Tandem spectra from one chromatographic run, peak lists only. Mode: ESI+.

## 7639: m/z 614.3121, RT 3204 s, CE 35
567.8407 100
595.6603 75
602.7746 49
596.6425 45
597.3728 41
268.1589 38
475.9966 31
578.9603 27
335.0401 27
604.9891 26
549.7437 23
605.9669 19
582.7425 19
611.0552 18
570.3924 17
599.0367 15
481.2164 10
550.8639 9

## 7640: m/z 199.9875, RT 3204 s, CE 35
158.8455 100
182.0228 2
96.9846 1
82.8816 1
98.0770 1
84.0898 1

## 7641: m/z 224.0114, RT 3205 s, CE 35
182.9591 100
207.0560 23
207.9874 13
200.8956 7
165.0731 5
153.0716 4
209.9126 2
205.1134 2
195.1733 2
121.0147 2
193.0553 2
137.9122 2
152.0155 2
177.9737 1
163.1533 1

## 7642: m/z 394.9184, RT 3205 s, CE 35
377.3574 100
376.2717 37
339.0660 14
307.3839 13
313.1740 8
354.0558 8
349.2943 7
237.1535 7
128.9945 7
371.0895 6
266.0728 5
347.9908 5
193.0627 5
358.2280 5
351.2760 5
268.1375 5
366.8015 4
176.0660 4

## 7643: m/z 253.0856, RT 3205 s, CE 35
235.1868 100
151.0281 72
195.1926 43
238.1127 43
212.0335 30
225.1645 30
197.2110 26
217.1772 25
239.0862 21
175.0337 18
129.0176 14
181.1707 12
133.1358 12
137.0935 10
224.2824 10
210.9782 9
155.0117 8
125.0491 7

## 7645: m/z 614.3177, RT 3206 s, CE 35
603.7710 100
597.1449 97
596.0452 92
595.2745 76
578.2479 55
579.2119 49
491.9102 41
381.0661 40
576.1964 30
319.3495 28
510.3479 26
566.9936 25
232.8779 22
569.1604 19
343.1010 19
542.9144 18
532.2374 17
541.2814 16

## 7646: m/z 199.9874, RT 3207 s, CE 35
158.8689 100
181.9710 2
176.8305 2
83.0835 1
100.1161 1
122.0903 1
84.0599 1

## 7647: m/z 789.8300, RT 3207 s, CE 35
743.6633 100
353.0708 83
775.3243 79
774.1695 76
783.7923 53
753.9539 49
645.0223 48
729.6298 48
271.1879 43
670.9148 40
772.4058 40
736.4044 38
597.5517 38
689.5616 33
781.7437 22

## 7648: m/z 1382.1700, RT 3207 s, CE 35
1361.8112 100
1341.4784 97

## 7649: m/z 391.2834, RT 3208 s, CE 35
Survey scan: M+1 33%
148.9561 100
150.0341 72
374.1830 66
350.9163 38
166.8729 23
375.0605 23
371.7096 16
167.9542 15
357.3851 11
368.6916 11
294.8637 11
334.2018 10
281.8200 10
300.2026 9
325.2077 7
303.1985 7
212.2705 6
272.2533 6

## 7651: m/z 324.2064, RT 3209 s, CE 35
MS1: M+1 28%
268.1375 100
212.1819 3

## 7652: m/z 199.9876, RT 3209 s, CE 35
158.8227 100
182.1259 3
122.1588 1
97.0319 1
111.0824 1
95.0152 1
84.0778 1

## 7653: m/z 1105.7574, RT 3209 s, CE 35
1079.8298 100
1063.4915 58
1087.9010 54
1082.4973 53
855.6667 13

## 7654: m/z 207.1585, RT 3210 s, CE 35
151.1036 100
133.0746 39
144.9831 29
88.9975 13
165.9402 10
189.0612 5
100.9791 3
107.0255 2
164.9417 2
179.0680 2
183.9343 2
163.0480 2
161.0907 1

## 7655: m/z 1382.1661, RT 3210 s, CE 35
1363.7670 100

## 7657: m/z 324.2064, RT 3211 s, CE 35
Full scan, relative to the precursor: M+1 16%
268.1672 100
212.1380 3

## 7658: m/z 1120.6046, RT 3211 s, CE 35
1097.8005 100
1080.3987 69

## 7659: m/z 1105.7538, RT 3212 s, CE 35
952.8787 100
1063.4064 54
857.3022 34
1069.7915 34
1086.1536 30
1023.6860 26
621.7567 19

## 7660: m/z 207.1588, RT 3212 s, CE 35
150.9877 100
133.0912 62
145.0079 29
88.9414 29
166.0046 12
189.1379 7
178.9547 2
101.0432 2
149.1278 2
160.8916 2
164.9454 2
107.0115 1

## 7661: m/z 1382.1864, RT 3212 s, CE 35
1363.8893 100
1326.6011 51
1302.2273 38

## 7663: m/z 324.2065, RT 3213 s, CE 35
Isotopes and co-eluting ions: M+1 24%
268.1594 100
212.1339 3

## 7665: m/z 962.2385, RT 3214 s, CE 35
894.7261 100
904.5218 95
943.6872 86
924.8604 84
929.7874 78
425.3376 76
869.5035 67
861.7775 61
857.5153 61
879.6335 37

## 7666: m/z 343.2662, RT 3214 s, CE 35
324.8661 100
301.9520 14
307.3007 13
214.9369 4
247.2381 4
269.2334 3
301.1956 3
174.9798 3
123.0586 2
239.2750 2
189.0765 2
282.7040 2
239.9756 2
287.2004 2
328.1140 2
288.1835 2
299.0600 2
109.1239 2

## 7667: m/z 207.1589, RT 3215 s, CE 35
151.0998 100
132.9940 51
145.0110 31
89.0132 21
189.1403 8
165.9727 8
179.0572 6
100.9788 3
162.9599 2
161.0788 2
107.1260 2
164.9941 2
148.9150 2
123.1430 1
118.9624 1
189.9968 1
82.9743 1
121.1263 1

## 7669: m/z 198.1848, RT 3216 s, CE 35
82.9502 100
97.0392 99
106.9817 59
81.0398 58
94.9752 51
69.0198 50
121.0885 48
111.1018 41
92.9086 36
114.0286 31
180.0330 30
128.1240 29
99.8794 29
78.9705 24
157.0560 24
86.0039 23
124.9370 22
67.0118 20

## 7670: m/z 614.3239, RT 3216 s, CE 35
596.1148 100
605.5349 39
572.9370 26
578.7781 25
581.8892 24
591.7910 20
569.5357 17
470.0128 12
587.1528 12
601.1019 8
525.8301 7
486.0466 7
552.1931 6
521.0144 6
592.9537 6
509.6530 5
588.2362 5
553.7538 4

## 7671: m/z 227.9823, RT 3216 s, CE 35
186.9266 100
209.9102 11
163.9969 2
204.8506 2
175.1360 1
116.1353 1
199.1534 1

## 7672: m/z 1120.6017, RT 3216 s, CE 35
1105.5858 100
676.0294 91
1113.6095 67
1106.7482 44
992.3802 25
1102.5967 23
989.9352 20

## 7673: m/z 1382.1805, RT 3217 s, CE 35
1069.6663 100
1371.0532 80
1364.8254 30

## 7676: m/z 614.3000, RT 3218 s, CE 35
596.2298 100
605.6570 29
597.3047 25
554.9093 24
539.9010 15
504.1741 15
317.2322 14
586.2271 14
571.6928 14
590.7224 14
470.4150 14
307.2042 14
550.2181 13
530.5287 13
430.2927 12
308.3475 10
353.1100 8
568.1827 8

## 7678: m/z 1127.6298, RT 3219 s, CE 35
1118.8247 100
901.4814 46
1110.0192 46
1102.0962 31
1083.5808 26

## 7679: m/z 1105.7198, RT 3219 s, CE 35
1069.6958 100
1059.6667 78
1093.9791 50
943.6165 44
1028.5984 42
1087.7504 29
1005.0103 17

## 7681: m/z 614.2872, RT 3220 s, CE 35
596.1459 100
595.3847 100
599.7554 98
579.1519 60
573.1606 60
591.5045 43
607.7741 42
577.8963 37
568.3625 32
604.7972 28
528.5305 25
239.1304 22
494.1410 20
508.3289 19
440.0926 18
571.1843 18
589.4144 15
486.1221 14

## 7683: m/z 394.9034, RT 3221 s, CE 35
377.2466 100
353.8822 20
349.1796 12
187.8768 10
382.8910 9
363.9095 9
366.8371 8
319.8953 7
314.7120 7
227.0321 6
352.2702 6
239.1566 5
221.1760 5
275.0086 5
189.1149 4
223.1531 4
341.2823 3
237.1134 3

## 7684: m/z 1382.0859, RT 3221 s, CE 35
1255.2007 100
1225.5923 80

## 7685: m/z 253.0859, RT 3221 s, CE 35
235.0461 100
151.0550 43
225.2232 31
232.0289 27
195.0257 27
211.1669 23
212.0439 22
217.1460 18
209.0681 18
152.9997 14
238.1360 14
196.9363 14
232.9008 14
175.0086 10
206.9147 10
210.2180 9
134.9890 8
129.1496 8

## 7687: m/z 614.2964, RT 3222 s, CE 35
596.1053 100
605.6990 32
219.2512 30
585.9312 24
569.8558 23
463.0771 18
341.1684 16
274.8618 16
579.6406 16
184.9611 12
594.6979 12
513.1373 8
398.4412 8
578.5569 7
591.4066 7
485.2101 7
549.3371 6
567.4173 6

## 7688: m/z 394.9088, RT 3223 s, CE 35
377.4518 100
354.3051 23
293.2571 12
337.1210 11
353.2430 10
351.3043 10
348.2648 9
367.2815 8
210.2196 8
226.2252 7
281.2238 6
339.1564 6
203.0875 5
335.2780 5
382.7265 5
288.8731 5
151.9128 5
222.1549 4

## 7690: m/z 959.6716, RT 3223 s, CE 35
480.2985 100
887.7588 74
923.4396 65
949.3104 60
941.7750 54
913.0895 43
540.8882 33
794.3647 27
777.2155 18
703.6863 16

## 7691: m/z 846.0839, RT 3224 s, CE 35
827.3898 100
801.9286 52
836.4174 43
833.6762 32
837.1082 25
784.0080 17
773.8854 13
684.6828 9
782.9164 9
799.9205 8
810.3011 6
828.1830 5
742.0062 4

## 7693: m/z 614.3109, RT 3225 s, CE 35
595.9221 100
573.6601 63
501.2867 63
605.8605 42
576.9005 30
567.8787 30
579.4449 29
407.4310 28
329.3141 27
448.3046 26
600.1115 26
303.1786 18
572.6152 16
348.8282 15
597.4725 15
577.6630 15
569.7195 14
580.9024 14

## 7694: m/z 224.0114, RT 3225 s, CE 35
182.9462 100
207.0630 29
208.0908 13
200.8207 7
205.0510 5
178.2047 4
165.0278 3
152.1546 3
153.0799 3
210.2495 2
181.0224 2
195.1390 2
196.2045 2
179.9973 2
135.0091 1
124.9967 1
186.8892 1

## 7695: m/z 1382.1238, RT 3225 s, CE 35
1345.3931 100
1293.1503 25
1308.6836 25

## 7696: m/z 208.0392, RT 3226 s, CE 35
166.9937 100
184.9794 19
152.0255 11
134.0783 7
190.0945 6
146.1166 4
151.1563 4
165.9492 3
163.9657 3
133.0141 2
191.9548 1
189.0565 1

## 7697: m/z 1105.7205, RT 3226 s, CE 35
1061.8435 100
1032.4279 95
839.6195 84
1048.5206 73
1059.5387 49
1088.0133 37

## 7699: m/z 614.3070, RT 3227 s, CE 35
596.2940 100
572.6655 36
588.7498 28
568.5958 22
553.3599 18
578.0150 17
556.4005 16
597.3471 16
579.0743 15
570.6389 12
487.7617 12
567.8941 11
205.0220 11
528.7642 11
539.3520 8
509.5626 8
516.0679 8
540.6624 7

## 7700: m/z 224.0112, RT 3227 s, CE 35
182.9568 100
207.0516 33
208.0825 11
153.0450 7
200.9207 6
206.1985 5
204.9387 4
164.8831 3
209.1963 2
196.1395 2
152.1710 2
167.0923 2
211.9783 1
137.0586 1
181.0243 1
105.0211 1
177.0701 1

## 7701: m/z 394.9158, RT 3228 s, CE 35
377.3294 100
376.4070 37
307.2700 16
352.8024 12
344.7473 9
337.4190 7
351.2210 7
284.9381 7
339.3373 6
235.1899 6
132.9178 5
348.1597 4
254.0626 4
278.1959 4
282.9313 4
138.9323 4
349.2230 4
331.0247 4

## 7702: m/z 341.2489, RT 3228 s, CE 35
323.3221 100
305.2849 6
299.8350 6
295.1905 4
149.1549 3
189.2032 3
295.8647 2
332.3206 2
185.2331 2
135.0976 2
208.9853 2
259.3174 2
108.9004 2
231.2337 2
326.0006 1
298.3169 1
244.9775 1
121.1262 1

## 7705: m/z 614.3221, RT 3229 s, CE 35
596.8663 100
567.7237 59
596.1470 51
591.0141 47
570.6688 31
493.7283 27
591.8870 23
284.2736 23
572.3820 19
517.8972 16
269.1053 16
485.2181 16
548.3721 15
531.1075 15
509.0707 14
499.4583 14
286.2313 14
281.0579 13

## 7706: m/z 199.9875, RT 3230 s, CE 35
158.9609 100
157.9282 2
182.0756 2
84.0358 2
98.0799 1
69.0446 1
96.9730 1
83.0422 1

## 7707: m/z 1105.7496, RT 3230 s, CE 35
969.7437 100
1059.7683 58
1070.4475 56
1040.4546 11

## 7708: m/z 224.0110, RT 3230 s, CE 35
182.8981 100
207.9827 15
207.1635 13
201.0440 8
153.1126 6
205.2462 5
151.9231 3
165.0167 3
163.1420 2
215.1125 2
138.1706 2
187.1536 2
206.0839 2
150.1851 2
112.8595 2
180.1060 2
145.0282 1

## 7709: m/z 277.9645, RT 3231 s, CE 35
236.9950 100
235.1915 97
260.1130 34
259.1912 28
219.1403 18
232.0775 13
231.2464 9
256.8214 9
233.1146 9
172.0160 9
233.9854 7
161.1893 5
240.7615 5
165.0564 5
245.1133 5
263.1062 4
175.0974 4
243.1667 3

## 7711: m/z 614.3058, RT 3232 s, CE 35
596.1604 100
584.9260 50
572.7105 40
578.2236 31
601.3220 29
602.1591 26
510.4216 25
219.1769 25
498.3753 25
577.6142 25
517.9890 24
587.1393 23
596.8832 22
538.0797 22
571.6402 22
609.9728 21
553.4338 20
544.3682 13

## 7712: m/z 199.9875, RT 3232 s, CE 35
158.8523 100
110.9943 1
182.1079 1
83.0361 1

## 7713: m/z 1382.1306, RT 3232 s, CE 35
1346.1409 100
1323.2808 60

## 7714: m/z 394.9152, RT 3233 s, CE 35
377.2043 100
376.1995 28
349.3230 10
353.9679 8
367.2757 7
353.0475 7
306.1504 7
203.2531 7
358.3001 6
380.4684 6
209.0830 6
334.9943 6
246.1219 5
151.1456 5
334.0995 5
337.2427 4
321.2362 4
313.3531 4

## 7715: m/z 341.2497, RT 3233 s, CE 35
323.2743 100
135.0404 4
305.0869 4
299.7843 4
149.0070 3
320.7044 3
231.0944 2
295.0659 2
160.9292 2
121.0241 2
187.0184 2
247.2574 2
201.1447 2
253.1992 2
332.3171 2
287.2791 2
174.9369 1
267.2250 1

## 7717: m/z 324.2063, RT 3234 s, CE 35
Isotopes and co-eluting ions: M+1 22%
268.1517 100
212.1281 3

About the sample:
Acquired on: LTQ-FT (Thermo Fisher Scientific)
Sample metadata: a blank or control run
Dataset: LC-MS analysis of parsley
